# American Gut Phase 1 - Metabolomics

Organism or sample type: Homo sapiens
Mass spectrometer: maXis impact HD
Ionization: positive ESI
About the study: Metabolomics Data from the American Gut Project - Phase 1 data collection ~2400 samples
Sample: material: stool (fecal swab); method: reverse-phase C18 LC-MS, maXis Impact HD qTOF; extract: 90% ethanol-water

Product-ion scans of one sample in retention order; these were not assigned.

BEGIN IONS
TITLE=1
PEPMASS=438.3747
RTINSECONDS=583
98.9842 100
438.3756 48
116.9950 9
436.3961 8
87.0457 5
297.3207 4
374.7082 3
270.3276 3
435.2057 3
436.3548 3
203.1234 3
141.1648 3
177.1597 2
267.1697 2
239.1453 2
379.6619 2
99.9872 2
100.9897 2
85.1020 2
80.9723 2
282.1001 2
310.2213 2
376.9773 2
150.1308 2
88.0477 1
98.9512 1
264.1614 1
120.9746 1
END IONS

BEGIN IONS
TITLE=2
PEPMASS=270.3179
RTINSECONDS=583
270.3150 100
85.1007 17
237.1851 7
97.1029 7
107.9708 7
215.0716 4
END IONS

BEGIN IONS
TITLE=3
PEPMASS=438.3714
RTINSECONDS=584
98.9843 100
438.3699 35
436.3986 6
100.9905 4
116.9958 3
155.0793 3
203.1317 3
310.3318 2
100.1168 2
177.1618 2
319.1518 2
420.2423 2
187.0711 2
295.2748 2
267.1724 2
348.1107 2
421.3854 2
85.0981 2
271.2085 2
187.1277 2
261.1709 2
89.0567 1
118.9904 1
436.2336 1
436.3392 1
224.2012 1
379.1997 1
259.1650 1
END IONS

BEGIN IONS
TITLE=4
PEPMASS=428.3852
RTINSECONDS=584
165.0904 100
428.3904 41
163.0651 27
173.0741 27
247.1679 27
90.9763 21
158.0758 19
177.0951 19
217.1191 19
160.9794 16
177.1236 16
191.1085 16
164.9772 15
426.3528 15
289.2534 14
333.9466 14
385.2181 14
165.0683 12
413.3412 12
END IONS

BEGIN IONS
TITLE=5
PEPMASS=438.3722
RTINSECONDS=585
98.9837 100
438.3731 50
436.3951 8
436.3593 4
387.2711 4
116.9987 4
99.9905 3
363.2167 3
107.0825 3
109.0985 2
379.2086 2
95.9032 2
273.0304 2
208.9229 2
212.1632 2
244.2006 2
267.1671 2
149.1349 2
239.1532 2
436.4859 2
171.1164 2
268.1738 2
281.1671 2
365.3538 2
408.1986 2
412.3767 2
85.0989 2
352.1216 2
END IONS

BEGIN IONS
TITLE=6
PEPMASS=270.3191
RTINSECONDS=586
270.3163 100
146.0277 4
229.2323 3
109.1018 3
227.2477 3
145.9825 3
177.0892 2
END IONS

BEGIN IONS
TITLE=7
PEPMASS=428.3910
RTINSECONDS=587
123.0828 100
165.0906 95
425.2849 92
311.3026 89
163.1182 87
189.0913 87
386.1738 87
347.8962 76
386.0552 70
395.8476 70
178.0974 68
259.2439 68
188.1436 65
233.1461 62
383.2895 59
413.3304 59
159.0880 57
191.1523 57
265.1523 54
311.9565 54
361.1924 51
121.0667 46
389.3051 43
END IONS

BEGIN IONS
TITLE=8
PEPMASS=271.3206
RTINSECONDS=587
271.3221 100
123.1108 22
127.1440 16
85.0659 12
156.9513 11
END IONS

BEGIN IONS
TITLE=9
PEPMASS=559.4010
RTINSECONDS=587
124.0870 100
556.3624 82
556.5280 56
557.3760 49
96.9246 43
130.0626 43
538.5265 43
140.0530 39
329.1590 38
87.0321 37
305.1857 37
469.3044 37
557.4755 36
85.0659 34
205.1900 34
515.3106 31
554.8333 31
175.1307 30
261.1773 30
445.2761 30
266.2865 29
326.2708 29
369.1380 28
543.5071 28
185.1874 26
214.0987 26
435.3699 26
325.1874 25
END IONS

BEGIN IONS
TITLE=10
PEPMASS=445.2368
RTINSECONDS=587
445.2389 100
443.3328 45
399.2367 34
443.3079 32
400.2409 12
366.7766 11
376.2054 10
373.3450 9
273.1840 8
111.1179 8
145.0777 7
248.0323 7
403.1965 7
427.1308 7
187.1138 6
443.2091 6
286.9560 6
443.1589 6
END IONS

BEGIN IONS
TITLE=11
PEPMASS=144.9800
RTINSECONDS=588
121.9664 100
131.9596 31
144.9825 24
131.9331 6
123.9674 4
END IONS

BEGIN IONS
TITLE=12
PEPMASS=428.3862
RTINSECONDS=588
428.3917 100
138.0872 39
190.9065 39
283.3124 29
149.1329 25
90.9763 24
124.0791 24
205.1084 24
263.9381 23
191.1748 22
409.3433 22
133.1001 21
184.2102 21
142.9778 19
368.9517 19
133.0651 18
246.2267 18
255.1312 17
191.1075 15
311.2960 15
329.2822 15
392.3528 15
426.3764 13
END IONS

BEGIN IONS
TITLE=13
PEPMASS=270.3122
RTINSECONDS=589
270.3141 100
213.1141 10
230.1426 6
240.2295 6
224.9886 6
170.1577 4
164.0558 4
END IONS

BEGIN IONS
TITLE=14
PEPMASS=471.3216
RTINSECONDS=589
469.3069 100
468.3510 61
317.1294 41
123.1182 36
189.1273 35
469.0006 35
468.4319 29
185.1336 26
427.2516 26
452.3697 26
END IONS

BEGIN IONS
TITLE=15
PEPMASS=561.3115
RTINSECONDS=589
559.3788 100
559.5234 26
310.3123 18
124.0869 13
559.4734 11
282.2732 9
515.3290 8
281.2942 7
395.1183 7
166.0981 7
283.2804 6
558.3708 6
147.0598 6
99.1171 5
394.0266 5
165.0851 5
195.1002 5
100.0766 5
184.0723 5
249.1678 5
397.0460 5
273.1265 4
107.0768 4
117.0935 4
268.2908 4
284.2654 4
311.3171 4
543.3881 4
END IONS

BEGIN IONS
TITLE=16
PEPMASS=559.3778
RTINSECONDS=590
559.3841 100
557.3729 31
124.0894 17
310.3111 11
87.0434 11
557.4760 10
435.3716 10
557.5189 9
111.1226 7
556.3696 7
514.3382 7
539.5223 7
293.1996 7
526.9782 7
125.0745 6
556.8497 6
225.1136 6
226.1582 6
513.4122 6
516.3011 6
262.1742 5
407.3021 5
168.0793 5
341.1964 5
283.1496 5
306.2530 5
388.2732 5
470.3220 5
END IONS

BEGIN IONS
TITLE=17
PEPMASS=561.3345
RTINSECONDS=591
559.3790 100
282.2816 52
124.0849 48
310.3145 25
515.3226 24
559.5165 19
299.3145 13
558.5488 12
327.3343 12
281.2988 12
558.3636 10
165.9013 9
559.4741 8
279.2329 8
125.0905 8
171.1432 8
222.9640 8
323.3087 8
457.2805 8
530.8426 8
201.0909 7
246.0390 7
292.2968 6
312.3217 6
514.4687 6
166.9587 6
361.3188 6
379.8279 6
END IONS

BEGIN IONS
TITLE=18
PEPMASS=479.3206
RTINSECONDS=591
98.9845 100
267.1724 47
124.9394 30
116.9970 27
311.1292 25
436.9687 24
387.1479 23
226.1481 22
100.9868 20
435.3528 19
431.2878 18
311.1021 16
167.0974 16
255.2853 16
349.3608 16
346.8216 15
419.2526 14
477.4067 14
227.1402 13
262.2235 13
432.2349 13
476.4264 13
235.1382 13
276.1898 12
226.2172 11
359.2188 10
437.3616 10
END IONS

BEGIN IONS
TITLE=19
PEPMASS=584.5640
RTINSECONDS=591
584.5645 100
566.5472 68
582.8682 33
280.2998 31
298.3121 25
581.2713 22
581.4465 20
567.5495 19
582.3732 19
281.3006 18
316.3337 15
548.4982 15
548.5342 15
358.2313 14
244.1660 12
327.1654 12
582.0707 12
280.2616 11
535.1359 10
266.2502 10
347.2041 10
448.2038 10
251.1974 9
165.1597 9
245.9294 9
131.0994 9
269.2720 9
327.2238 8
END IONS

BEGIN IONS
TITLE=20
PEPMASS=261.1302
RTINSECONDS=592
261.1311 100
87.0440 6
174.0836 6
218.8700 6
END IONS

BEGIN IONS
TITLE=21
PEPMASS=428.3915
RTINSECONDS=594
428.3879 100
124.0737 11
138.1256 11
337.7260 11
112.0781 10
143.0877 10
207.0539 10
426.4074 10
387.3680 10
113.0764 9
149.1336 9
175.1075 9
215.1793 9
163.1112 8
135.1170 8
165.0714 8
288.2279 8
368.3294 8
239.2378 7
333.1540 7
147.1182 6
END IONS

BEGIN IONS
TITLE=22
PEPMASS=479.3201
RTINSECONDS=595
479.3252 100
98.9857 42
464.3910 25
312.1355 15
322.7024 13
436.3865 11
311.1435 10
196.1876 9
285.2745 9
167.0756 9
442.8172 9
243.1196 9
267.1796 8
309.0968 8
466.3402 8
430.2571 8
80.9741 7
159.1372 7
476.4295 7
477.3166 6
304.3013 6
435.9438 6
291.0592 6
435.3666 6
282.0708 5
115.0756 5
421.3587 5
END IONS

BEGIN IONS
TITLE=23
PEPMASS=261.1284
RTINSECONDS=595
261.1309 100
85.1020 7
241.8916 6
233.8945 6
90.9772 5
138.1028 5
219.1526 5
END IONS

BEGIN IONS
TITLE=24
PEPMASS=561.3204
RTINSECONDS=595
561.3256 100
264.2703 89
559.3815 86
282.2835 43
559.5175 38
546.5235 26
265.2734 20
310.3114 9
124.0873 7
309.3277 7
559.2535 7
325.2217 6
236.9465 6
281.2953 6
497.5192 6
558.5078 6
133.0848 5
493.3254 5
515.3177 5
126.0279 5
172.1147 5
120.0797 4
121.0996 4
282.2452 4
295.2923 4
171.1362 4
513.3277 4
558.2775 4
END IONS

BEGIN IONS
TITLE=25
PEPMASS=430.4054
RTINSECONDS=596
430.4018 100
428.3863 75
428.3050 42
175.1476 14
98.9834 13
149.1342 12
193.0486 11
428.2645 10
267.1705 9
144.9221 8
176.2213 8
189.1652 8
397.3853 7
163.1451 6
260.1497 6
138.0911 6
143.1150 5
167.0645 5
428.1752 5
193.1968 5
95.0840 5
220.1689 4
124.0783 4
329.0650 4
135.1203 4
398.3954 4
416.2115 4
204.1113 4
END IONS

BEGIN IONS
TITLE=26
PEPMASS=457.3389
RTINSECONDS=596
457.3452 100
109.1094 13
415.0073 12
275.0912 11
455.2231 11
175.0912 10
170.1338 10
379.1458 10
455.3208 10
153.0020 9
455.4493 9
226.1182 9
386.9396 9
289.1581 8
411.2574 8
126.0549 8
454.4262 8
454.9316 8
412.2699 8
386.3705 7
378.0200 7
451.9749 7
454.3457 7
286.8064 6
410.2294 6
451.4559 6
437.2918 6
455.1797 6
END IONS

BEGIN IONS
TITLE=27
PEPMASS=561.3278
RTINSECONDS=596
559.3795 100
561.3228 80
264.2684 54
546.5264 32
282.2779 27
559.5160 26
124.0856 16
310.3094 9
515.3199 9
323.0060 5
90.9792 5
175.1361 5
265.2877 5
525.4907 5
558.3978 5
134.0237 4
262.2537 4
238.1561 4
266.2847 4
327.3391 4
409.1670 4
544.5339 4
558.9033 4
299.3121 4
247.2410 4
125.0899 4
300.3194 4
202.1151 3
END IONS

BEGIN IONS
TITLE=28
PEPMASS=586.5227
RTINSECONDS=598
583.3893 100
582.8636 86
558.0253 67
584.5673 64
349.2138 52
584.7276 52
584.3795 51
393.9863 47
583.3063 44
584.4927 40
328.3478 39
501.6980 39
566.5364 37
582.9055 36
86.0651 34
357.2388 33
229.0728 31
369.2240 31
509.3929 31
123.0827 30
566.2590 30
173.1319 28
175.1424 28
246.9133 27
252.9034 27
539.4500 27
566.9359 27
274.8744 26
END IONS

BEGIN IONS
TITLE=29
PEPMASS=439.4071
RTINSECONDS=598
439.4083 100
437.2315 29
437.1844 10
98.9825 10
436.3936 10
379.2019 8
437.3380 8
285.1782 8
437.0241 7
268.1444 6
157.0868 6
161.1313 6
189.0383 6
401.1858 6
420.2111 6
419.0171 5
397.0307 5
95.0791 5
285.2321 5
410.2169 5
255.1875 5
270.0690 5
369.2545 4
381.2622 4
423.2094 4
304.9864 4
END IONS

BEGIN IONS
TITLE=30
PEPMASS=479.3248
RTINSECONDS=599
479.3262 100
98.9850 37
124.9369 16
464.3814 11
477.2925 10
286.1329 7
460.8207 6
413.0419 6
462.3547 6
137.1339 6
456.3121 5
464.4146 5
261.0989 5
423.2402 5
85.1010 5
311.1356 5
352.8016 5
271.1493 4
279.9964 4
312.1397 4
143.0109 4
279.9494 4
476.3981 4
END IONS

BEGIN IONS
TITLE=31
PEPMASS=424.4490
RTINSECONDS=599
424.4548 100
223.1144 8
201.2139 6
121.1007 5
85.0301 5
422.3775 5
106.0732 5
195.1231 4
200.2053 4
358.1207 4
397.1892 4
422.4414 4
97.0614 4
182.1927 4
184.8907 4
86.0591 4
226.9477 4
303.1305 4
207.1690 3
347.7680 3
89.0622 3
221.0563 3
195.1004 3
365.1636 3
124.0783 3
363.1785 3
409.2020 3
422.3162 3
END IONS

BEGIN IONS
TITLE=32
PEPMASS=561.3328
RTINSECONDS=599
559.3808 100
561.3279 91
264.2682 79
559.5085 23
282.2803 21
546.5264 21
515.3226 18
252.2688 15
310.3091 11
124.0868 11
158.9669 7
370.2521 7
299.3058 6
528.5241 6
309.3290 6
378.7514 5
454.2424 5
457.2821 5
213.1142 4
322.9884 4
182.1758 4
257.2625 4
433.2227 4
227.0891 3
394.2739 3
183.0663 3
187.1512 3
253.2776 3
END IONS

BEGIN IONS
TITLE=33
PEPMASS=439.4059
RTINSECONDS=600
439.4046 100
98.9832 29
437.2367 16
437.1990 14
87.0455 14
383.2851 6
237.1510 6
127.1470 5
226.0621 5
382.3543 5
436.3963 4
166.0617 4
214.1701 4
293.2017 4
234.1976 4
152.1262 4
437.3833 4
378.2680 4
381.1881 4
437.3201 4
380.2219 3
419.1951 3
271.2118 3
304.0096 3
377.1911 3
405.3747 3
421.1960 3
377.2379 3
END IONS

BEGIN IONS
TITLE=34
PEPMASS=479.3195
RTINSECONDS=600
479.3201 100
311.1363 15
435.3702 9
465.3876 7
98.9817 7
437.3482 5
464.4022 5
476.5750 5
154.0930 4
261.1581 4
267.1680 4
354.2808 4
476.4290 4
476.9904 4
476.2868 4
80.9493 4
268.1779 4
313.1308 3
477.4090 3
436.0068 3
409.0618 3
464.3041 3
440.4168 3
END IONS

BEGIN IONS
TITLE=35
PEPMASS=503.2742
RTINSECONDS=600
501.3584 100
457.2842 82
458.2819 52
233.1508 45
357.1851 45
457.2502 44
381.2348 40
118.0869 38
174.0701 38
416.2394 34
486.3421 34
157.0506 31
399.1917 30
460.2388 30
317.0562 29
334.1924 29
312.9615 26
327.2242 26
385.1494 25
443.1364 25
445.8443 25
81.0641 24
116.0793 24
271.0972 24
481.0301 24
399.2335 23
400.2351 23
469.4376 23
END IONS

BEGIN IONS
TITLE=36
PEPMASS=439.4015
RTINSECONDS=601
439.4070 100
98.9838 44
437.1991 22
437.2350 22
100.9890 8
363.1116 6
124.1211 6
395.0823 5
153.0203 4
422.3594 4
116.9926 4
231.1909 4
248.0981 4
302.9695 4
417.2721 4
376.9236 4
436.3930 4
423.3202 3
368.9602 3
436.2071 3
109.0758 3
END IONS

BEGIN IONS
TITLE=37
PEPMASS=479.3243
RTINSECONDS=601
479.3267 100
98.9843 37
311.1412 9
267.1640 9
359.2190 7
464.3775 7
365.1659 6
393.2088 6
268.3003 6
477.2187 6
341.0058 6
477.4540 5
476.4270 5
156.0609 5
435.3414 5
433.1917 4
142.9459 4
313.2807 4
429.0454 4
477.8035 4
118.0837 4
436.3897 4
437.1414 4
460.2751 4
445.8000 3
140.9715 3
419.2345 3
121.0984 3
END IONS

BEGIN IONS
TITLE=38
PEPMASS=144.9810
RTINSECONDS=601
121.9655 100
131.9607 27
144.9805 26
END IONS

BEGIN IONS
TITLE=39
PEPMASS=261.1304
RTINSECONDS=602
261.1287 100
80.9488 6
259.2766 5
259.1382 3
END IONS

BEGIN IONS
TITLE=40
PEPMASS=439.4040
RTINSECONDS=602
439.4044 100
437.2374 27
437.1984 19
98.9869 10
87.0420 10
364.2246 8
437.1533 7
233.2000 7
358.9837 6
375.1450 6
379.2171 6
204.0286 6
261.1758 6
309.2049 6
182.1546 5
309.2748 5
228.1716 5
228.2047 5
100.9865 5
311.2515 5
150.1108 4
239.1476 4
379.2516 4
397.9734 4
422.3784 4
365.2998 4
177.1649 3
204.1312 3
END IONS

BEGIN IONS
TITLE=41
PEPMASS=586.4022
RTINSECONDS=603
583.3631 100
583.4694 93
584.0637 67
584.4055 62
301.1801 51
566.5535 51
133.0760 49
473.2846 46
515.3063 43
561.3672 41
149.1331 39
119.0840 38
567.3756 38
584.2920 38
153.1248 37
530.5464 36
159.1142 34
499.4259 34
156.8941 33
359.2898 33
481.7011 33
539.8122 33
566.5073 33
265.2689 32
485.2752 32
414.9446 30
503.3258 30
526.2585 30
END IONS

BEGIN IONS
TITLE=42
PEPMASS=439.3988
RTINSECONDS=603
437.1875 100
437.2413 66
98.9835 60
437.0196 29
436.3951 22
81.0677 17
261.1290 17
421.3051 17
93.0670 17
379.9566 17
421.3499 17
391.1166 16
374.9991 13
377.1973 13
378.9590 13
437.3873 13
99.9867 12
422.3923 12
177.1641 12
376.8195 12
183.0094 11
436.2058 11
100.9858 10
332.8058 10
379.2947 10
419.2788 10
250.0826 10
371.1660 10
END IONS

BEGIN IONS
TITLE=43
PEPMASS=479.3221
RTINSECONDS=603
479.3252 100
98.9821 20
311.1399 13
464.3949 9
477.4253 9
435.3629 9
219.1366 6
410.9249 6
476.4486 6
137.0972 5
476.7953 5
235.1116 5
268.1719 5
450.1991 5
463.3696 5
195.1185 4
312.1247 4
116.9930 4
324.1650 4
299.1219 4
342.8658 4
435.2782 4
237.1855 4
420.2467 4
464.9938 4
477.2104 4
124.9380 3
267.1678 3
END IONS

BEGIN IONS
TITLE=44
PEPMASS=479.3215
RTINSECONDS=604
479.3215 100
98.9839 14
124.9356 6
311.1380 4
145.0478 3
465.3840 3
304.1793 3
359.2090 3
476.2438 3
85.0406 3
413.2643 3
121.0996 2
299.3055 2
464.3431 2
184.1764 2
418.3512 2
435.3543 2
464.4020 2
123.0410 2
189.0476 2
440.9874 2
463.1860 2
477.0161 2
END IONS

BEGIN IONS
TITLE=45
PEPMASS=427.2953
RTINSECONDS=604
427.3017 100
90.9761 17
385.2189 13
425.2869 10
201.2025 9
190.9020 8
215.0646 8
258.8889 6
365.1051 6
425.1826 6
425.4452 6
424.4480 6
293.1655 6
345.2193 6
384.2572 6
424.4781 6
425.0920 6
269.1394 6
378.9271 6
425.2260 6
193.1937 5
303.2314 5
311.2964 4
END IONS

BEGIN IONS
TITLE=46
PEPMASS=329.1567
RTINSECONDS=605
329.1544 100
327.1356 9
165.1191 9
133.0847 8
235.9025 7
233.8695 7
327.2156 6
327.3801 6
90.9702 6
281.8931 5
327.2485 5
END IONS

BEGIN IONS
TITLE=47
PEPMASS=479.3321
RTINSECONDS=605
479.3261 100
98.9834 21
311.1435 11
476.2877 11
476.4076 9
267.1751 8
439.4146 7
363.1850 5
477.4263 5
394.1805 4
133.0832 4
286.0498 4
381.3241 4
443.1426 4
193.0719 4
240.8957 4
423.1865 4
468.7913 4
240.2629 3
241.9916 3
410.2616 3
401.1226 3
463.4151 3
437.6997 3
477.3042 3
359.2100 3
124.9362 3
318.8433 3
END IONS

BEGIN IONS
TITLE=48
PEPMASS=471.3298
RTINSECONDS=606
471.3332 100
469.2294 13
190.9737 7
219.1219 5
309.1700 5
469.4344 5
164.1578 4
269.1205 4
252.8154 4
468.3061 4
469.3115 4
281.1195 4
469.4062 4
311.3036 3
370.2286 3
468.4162 3
218.1615 3
452.3688 3
END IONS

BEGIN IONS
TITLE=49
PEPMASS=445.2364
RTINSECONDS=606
445.2386 100
443.3325 26
399.2336 17
443.2964 16
342.2021 6
171.1155 6
188.0398 5
356.0905 5
101.0944 4
123.1153 4
178.1199 4
404.9479 4
166.0980 4
149.0443 4
400.2384 4
151.0129 3
186.9761 3
442.3159 3
END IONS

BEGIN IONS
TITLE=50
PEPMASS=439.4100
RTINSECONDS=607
439.4055 100
437.2294 22
437.1950 17
98.9837 12
437.2891 11
437.3915 9
85.0305 6
379.2085 6
212.1107 6
87.0404 5
201.1018 5
396.0142 5
437.4749 5
320.1269 5
424.8033 5
320.3788 4
420.3918 4
145.0839 4
436.3870 4
379.1742 4
399.2662 4
281.1339 4
319.1914 4
368.9918 4
272.9727 3
385.1674 3
218.9181 3
251.1778 3
END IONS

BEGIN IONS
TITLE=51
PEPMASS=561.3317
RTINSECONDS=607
561.3267 100
559.3853 74
559.5131 41
282.2776 19
310.3108 11
515.3151 9
264.2751 7
546.5314 6
87.0585 5
212.0791 4
457.2722 4
559.0047 4
225.0512 4
90.9821 4
383.9842 4
427.2472 4
209.0804 4
281.2969 4
301.0022 4
327.3449 4
142.9339 3
230.9866 3
124.0877 3
414.2195 3
477.0183 3
390.9461 3
479.2417 3
349.2709 3
END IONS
